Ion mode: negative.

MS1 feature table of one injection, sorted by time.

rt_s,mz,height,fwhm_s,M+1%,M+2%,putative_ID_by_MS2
326,629.267,3.1e7,2,32,8,
326,428.186,1.6e7,3,22,3,
326,552.199,9.2e6,3,34,7,
327,570.293,7.5e6,2,35,8,C29H40N5O7-
328,207.066,1.6e7,3,13,-,Ethyl caffeate; C11H12O4 [M-H]-
328,745.357,9.3e6,3,41,13,
329,382.198,1.3e7,2,20,-,C18H28N3O6-
329,395.211,3.0e7,3,22,2,
330,416.265,9.1e7,3,26,-,
330,527.251,3.4e7,2,30,6,
330,251.092,2.0e7,4,16,-,C13H15O5-
330,273.171,8.4e6,4,16,-,
330,458.276,7.9e6,3,28,-,
330,444.260,7.5e6,2,24,-,
331,430.281,8.2e7,2,26,3,
331,386.255,2.7e7,2,20,-,
331,214.145,2.1e7,3,13,-,C11H20NO3-
331,264.124,9.7e6,2,16,-,
331,301.202,9.0e6,8,18,-,
332,248.129,4.7e7,2,16,-,C14H18NO3-
332,488.240,7.0e6,2,28,-,
332,400.270,7.9e7,2,25,3,
333,345.228,1.4e7,10,-,-,C18H33O6-
333,282.114,9.8e6,3,20,-,C17H17NO3 [M-H]-
333,327.218,3.9e7,6,20,-,
334,85.003,3.2e7,88,-,-,
334,208.098,1.3e7,3,14,-,C11H14NO3-
334,347.244,9.9e6,3,20,-,
334,312.124,1.3e7,2,20,-,C18H18NO4-
335,329.232,9.3e8,3,18,2,
335,278.140,5.7e7,2,17,-,C15H20NO4-
335,244.155,1.7e7,2,14,-,C12H22NO4-
335,228.124,1.5e7,3,13,-,
335,211.134,1.3e7,2,15,-,
335,428.302,1.5e7,3,27,-,
335,229.144,1.2e7,3,17,-,C12H21O4-
335,257.176,9.6e6,4,-,-,
335,184.134,8.3e6,2,-,-,
335,393.195,7.5e6,5,26,-,
336,262.145,2.1e7,2,16,-,
337,331.249,4.2e7,3,21,2,
337,442.317,1.7e7,3,25,-,
337,401.254,1.1e7,3,22,-,C21H37O7-
337,231.160,1.3e7,2,16,-,
337,285.041,1.2e7,18,18,-,
338,414.286,2.4e7,2,24,-,
338,510.283,2.0e7,3,25,6,C23H45NO9P-
338,242.140,1.6e7,2,14,-,C12H20NO4-
338,251.096,1.5e7,2,10,-,C10H19O5S-
338,198.150,9.9e6,2,10,-,C11H20NO2-
338,285.207,7.2e6,4,17,-,
339,287.223,2.4e7,3,18,-,
339,794.467,8.7e6,2,49,12,
339,309.207,8.7e6,3,18,-,
340,311.223,6.6e7,3,21,-,
340,411.305,4.9e7,2,32,5,
340,85.003,4.1e7,9,-,-,
340,315.254,2.1e7,4,20,-,
340,290.176,1.2e7,2,-,-,C17H24NO3-
341,301.035,5.1e7,18,17,-,
341,256.192,9.5e6,2,16,-,C14H26NO3-
341,307.073,7.0e6,18,19,-,
341,313.239,1.3e8,3,22,2,
342,355.249,1.6e7,2,24,-,C20H35O5-
343,318.208,1.1e7,2,22,-,C19H28NO3-
344,144.923,1.7e7,21,-,-,
346,89.023,1.1e7,3,-,-,
347,91.003,2.5e7,2,-,-,
347,99.925,2.4e7,53,2,-,
347,101.933,8.6e6,7,6,-,
348,249.978,1.6e7,12,7,2,
348,235.926,1.5e7,12,5,-,
351,91.003,2.3e7,3,-,-,
353,89.023,1.2e7,9,-,-,
358,85.003,4.8e7,10,-,-,
358,89.023,1.3e7,27,-,-,
364,207.066,9.0e6,53,-,-,Ethyl caffeate; C11H12O4 [M-H]-
369,87.003,1.6e7,15,-,-,
370,85.003,4.6e7,4,-,-,
370,265.148,9.8e6,6,17,6,
372,297.153,1.0e7,7,18,6,C16H25O3S-
373,91.003,2.6e7,33,-,-,
374,112.985,2.9e7,49,3,-,
376,311.169,2.5e7,9,19,3,C17H27O3S-
379,85.003,4.6e7,8,-,-,
382,325.184,2.5e7,11,-,-,C18H29O3S-
384,87.003,2.9e7,12,-,-,
386,86.006,8.5e6,14,-,-,
386,91.003,2.5e7,17,-,-,
386,339.200,1.6e7,8,22,5,
386,89.023,1.3e7,4,-,-,
389,89.023,1.3e7,28,-,-,
389,164.071,7.4e6,31,12,-,C9H10NO2-
390,85.003,5.0e7,10,-,-,
391,225.088,8.7e6,20,-,-,
395,87.003,3.3e7,19,-,-,
401,85.003,4.0e7,3,-,-,
403,85.003,4.6e7,6,-,-,
405,91.003,2.1e7,4,-,-,
411,506.237,8.4e6,2,26,-,
